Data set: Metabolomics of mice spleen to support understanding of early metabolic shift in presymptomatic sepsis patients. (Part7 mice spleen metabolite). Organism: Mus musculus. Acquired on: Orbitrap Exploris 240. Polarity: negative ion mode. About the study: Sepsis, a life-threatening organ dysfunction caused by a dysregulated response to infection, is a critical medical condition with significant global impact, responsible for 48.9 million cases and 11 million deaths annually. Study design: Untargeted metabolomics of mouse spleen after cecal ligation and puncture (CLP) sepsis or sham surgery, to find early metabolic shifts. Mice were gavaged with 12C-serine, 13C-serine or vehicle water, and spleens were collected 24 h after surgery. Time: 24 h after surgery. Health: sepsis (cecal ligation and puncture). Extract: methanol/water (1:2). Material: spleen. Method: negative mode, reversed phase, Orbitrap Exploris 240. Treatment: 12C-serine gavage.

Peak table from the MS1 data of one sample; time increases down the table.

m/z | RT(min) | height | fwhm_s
470.074 | 9.26 | 7.0e4 | 4
436.046 | 9.26 | 7.0e4 | 3
223.902 | 9.28 | 1.1e5 | 10
418.130 | 9.28 | 1.1e5 | 3
480.103 | 9.28 | 1.0e5 | 4
171.947 | 9.28 | 5.7e4 | 18
219.951 | 9.30 | 1.0e5 | 16
250.145 | 9.31 | 8.0e4 | 4
371.292 | 9.32 | 7.2e4 | 3
175.962 | 9.37 | 5.3e4 | 37
515.201 | 9.40 | 8.1e4 | 10
784.056 | 9.40 | 7.1e4 | 8
457.298 | 9.40 | 6.4e4 | 10
564.197 | 9.41 | 6.9e4 | 10
507.170 | 9.41 | 6.4e4 | 9
554.168 | 9.41 | 5.3e4 | 10
482.166 | 9.42 | 5.0e5 | 10
529.306 | 9.42 | 2.7e5 | 4
219.951 | 9.42 | 9.5e4 | 4
361.167 | 9.42 | 7.8e4 | 4
492.195 | 9.43 | 3.9e5 | 10
794.085 | 9.43 | 9.3e4 | 10
518.143 | 9.43 | 6.4e4 | 8
393.172 | 9.44 | 3.1e5 | 7
505.173 | 9.44 | 1.5e5 | 10
471.115 | 9.44 | 1.2e5 | 6
259.872 | 9.44 | 6.0e4 | 8
502.224 | 9.45 | 1.8e5 | 10
461.159 | 9.45 | 1.1e5 | 8
539.102 | 9.45 | 9.5e4 | 7
410.162 | 9.45 | 9.0e4 | 6
675.078 | 9.45 | 6.4e4 | 7
607.090 | 9.45 | 5.8e4 | 7
219.951 | 9.46 | 8.2e4 | 3
223.901 | 9.47 | 1.4e5 | 10
573.332 | 9.48 | 1.7e5 | 5
219.951 | 9.50 | 1.1e5 | 16
175.962 | 9.52 | 5.8e4 | 16
617.359 | 9.54 | 1.2e5 | 3
538.316 | 9.58 | 1.1e5 | 4
661.384 | 9.58 | 7.2e4 | 3
666.060 | 9.58 | 6.0e4 | 8
133.907 | 9.59 | 1.8e5 | 50
223.901 | 9.59 | 1.3e5 | 20
327.180 | 9.61 | 8.4e4 | 3
705.411 | 9.61 | 6.3e4 | 3
219.950 | 9.81 | 8.9e4 | 9
462.878 | 9.88 | 8.9e4 | 36
205.014 | 9.88 | 6.3e4 | 32
476.831 | 9.90 | 7.0e4 | 26
312.836 | 9.93 | 6.9e4 | 13
147.947 | 9.93 | 5.5e4 | 19
175.962 | 9.96 | 5.9e4 | 15
606.039 | 9.99 | 3.9e5 | 4
596.010 | 9.99 | 2.4e5 | 4
223.901 | 10.00 | 1.3e5 | 12
219.951 | 10.00 | 1.0e5 | 22
588.331 | 10.02 | 3.5e5 | 4
353.849 | 10.02 | 5.7e4 | 48
564.331 | 10.03 | 2.8e5 | 5
407.187 | 10.03 | 1.3e5 | 7
475.175 | 10.03 | 6.1e4 | 5
485.131 | 10.04 | 6.4e4 | 7
328.099 | 10.05 | 3.5e5 | 4
223.901 | 10.05 | 1.1e5 | 6
341.076 | 10.05 | 1.1e5 | 4
390.098 | 10.05 | 6.8e4 | 3
380.070 | 10.05 | 5.8e4 | 3
370.041 | 10.06 | 5.4e4 | 3
212.921 | 10.12 | 6.4e4 | 25
223.901 | 10.14 | 1.1e5 | 5
624.754 | 10.16 | 5.3e4 | 98
219.951 | 10.25 | 1.2e5 | 14
381.232 | 10.26 | 3.9e5 | 5
115.921 | 10.26 | 1.9e5 | 60
201.867 | 10.26 | 5.9e4 | 5
102.949 | 10.29 | 3.7e5 | 153
223.901 | 10.31 | 1.2e5 | 14
219.951 | 10.34 | 1.0e5 | 8
425.258 | 10.46 | 2.9e5 | 5
175.962 | 10.47 | 6.1e4 | 9
223.902 | 10.59 | 1.3e5 | 17
469.284 | 10.60 | 1.7e5 | 5
195.874 | 10.62 | 8.0e4 | 21
513.310 | 10.71 | 1.1e5 | 5
119.908 | 10.78 | 3.0e5 | 216
223.902 | 10.80 | 1.4e5 | 22
321.211 | 10.81 | 8.5e4 | 5
557.337 | 10.84 | 7.7e4 | 5
200.859 | 10.94 | 1.7e5 | 3
219.951 | 10.94 | 1.3e5 | 67
312.836 | 10.94 | 8.5e4 | 4
223.902 | 11.07 | 1.4e5 | 3
102.934 | 11.07 | 8.8e4 | 134
462.878 | 11.11 | 8.1e4 | 26
223.902 | 11.13 | 1.3e5 | 10
189.858 | 11.13 | 5.4e4 | 30
233.861 | 11.14 | 8.9e4 | 329
660.824 | 11.14 | 5.8e4 | 63
219.846 | 11.17 | 5.3e4 | 38
604.792 | 11.24 | 5.9e4 | 75
223.902 | 11.36 | 1.4e5 | 7
223.901 | 11.40 | 1.4e5 | 7
223.901 | 11.52 | 1.2e5 | 5
201.867 | 11.61 | 5.8e4 | 5
462.878 | 11.62 | 8.4e4 | 16
223.901 | 11.64 | 1.4e5 | 26
680.058 | 11.74 | 1.1e5 | 5
670.029 | 11.75 | 6.0e4 | 5
219.951 | 11.79 | 1.2e5 | 21
349.867 | 11.80 | 5.3e4 | 21
219.951 | 11.88 | 1.1e5 | 7
204.018 | 11.90 | 5.5e4 | 87
462.878 | 11.92 | 7.8e4 | 47
115.921 | 11.93 | 1.7e5 | 76
200.859 | 11.94 | 1.3e5 | 3
235.827 | 11.94 | 5.5e4 | 63
426.829 | 11.94 | 5.3e4 | 24
175.962 | 11.97 | 6.8e4 | 9
223.901 | 12.03 | 1.3e5 | 12
123.902 | 12.07 | 2.7e5 | 368
219.951 | 12.09 | 1.3e5 | 22
200.859 | 12.28 | 1.6e5 | 3
142.929 | 12.28 | 6.3e4 | 20
223.902 | 12.30 | 1.5e5 | 18
219.951 | 12.32 | 1.3e5 | 3
464.164 | 12.41 | 7.7e4 | 7
219.951 | 12.42 | 1.2e5 | 7
259.872 | 12.43 | 6.2e4 | 7
271.874 | 12.44 | 5.7e4 | 57
219.951 | 12.49 | 1.3e5 | 14
223.901 | 12.52 | 1.2e5 | 9
201.867 | 12.61 | 6.9e4 | 6
223.902 | 12.73 | 1.6e5 | 18
219.951 | 12.74 | 1.2e5 | 11
225.799 | 12.94 | 5.5e4 | 15
219.951 | 12.96 | 1.2e5 | 13
464.164 | 13.00 | 2.2e5 | 7
474.193 | 13.00 | 1.1e5 | 7
462.878 | 13.00 | 7.1e4 | 9
454.135 | 13.01 | 2.4e5 | 6
766.054 | 13.01 | 5.5e4 | 6
477.141 | 13.04 | 7.7e4 | 6
101.941 | 13.11 | 4.0e5 | 315
142.929 | 13.11 | 5.7e4 | 10
219.951 | 13.12 | 1.2e5 | 10
496.790 | 13.12 | 5.4e4 | 78
102.949 | 13.13 | 3.8e5 | 119
191.932 | 13.17 | 5.4e4 | 15
223.902 | 13.19 | 1.4e5 | 39
199.851 | 13.28 | 5.6e4 | 22
561.865 | 13.28 | 5.3e4 | 10
219.951 | 13.29 | 1.2e5 | 12
673.742 | 13.31 | 5.7e4 | 84
219.951 | 13.38 | 1.2e5 | 16
102.934 | 13.38 | 9.2e4 | 72
175.962 | 13.38 | 6.9e4 | 5
223.901 | 13.54 | 1.3e5 | 9
462.878 | 13.67 | 7.1e4 | 17
223.902 | 13.71 | 1.5e5 | 13
316.801 | 13.81 | 5.4e4 | 59
219.951 | 13.90 | 1.3e5 | 26
462.878 | 13.90 | 6.4e4 | 7
270.971 | 14.01 | 5.4e4 | 78
219.951 | 14.04 | 1.3e5 | 10
223.902 | 14.07 | 1.4e5 | 22
235.827 | 14.11 | 6.1e4 | 15
462.878 | 14.18 | 7.8e4 | 23
223.902 | 14.22 | 1.4e5 | 29
219.951 | 14.24 | 1.4e5 | 18
129.867 | 14.26 | 1.7e5 | 357
225.799 | 14.26 | 5.6e4 | 22
120.908 | 14.26 | 5.4e4 | 8
304.915 | 14.34 | 5.5e4 | 8
712.459 | 14.41 | 7.2e4 | 9
633.166 | 14.41 | 5.8e4 | 13
465.167 | 14.41 | 5.5e4 | 16
445.239 | 14.41 | 5.4e4 | 15
456.132 | 14.42 | 1.0e5 | 13
450.184 | 14.43 | 1.6e5 | 12
446.103 | 14.43 | 8.5e4 | 13
428.188 | 14.43 | 5.4e4 | 6
474.193 | 14.44 | 3.6e5 | 12
425.170 | 14.44 | 2.9e5 | 9
383.190 | 14.44 | 2.5e5 | 8
464.164 | 14.44 | 2.5e5 | 13
402.164 | 14.44 | 2.0e5 | 9
460.213 | 14.44 | 2.0e5 | 13
219.951 | 14.44 | 1.4e5 | 11
487.170 | 14.44 | 9.4e4 | 11
470.198 | 14.44 | 8.9e4 | 9
466.161 | 14.44 | 8.7e4 | 10
440.155 | 14.44 | 8.1e4 | 8
410.198 | 14.44 | 7.1e4 | 7
259.872 | 14.44 | 6.3e4 | 27
187.889 | 14.44 | 5.3e4 | 46
538.187 | 14.44 | 5.3e4 | 8
454.135 | 14.45 | 1.7e5 | 14
473.191 | 14.45 | 6.6e4 | 13
444.106 | 14.51 | 6.6e4 | 14
462.878 | 14.55 | 6.0e4 | 6
304.915 | 14.65 | 5.9e4 | 11
223.902 | 14.68 | 1.5e5 | 6
223.902 | 14.81 | 1.4e5 | 8
304.915 | 14.86 | 5.9e4 | 7
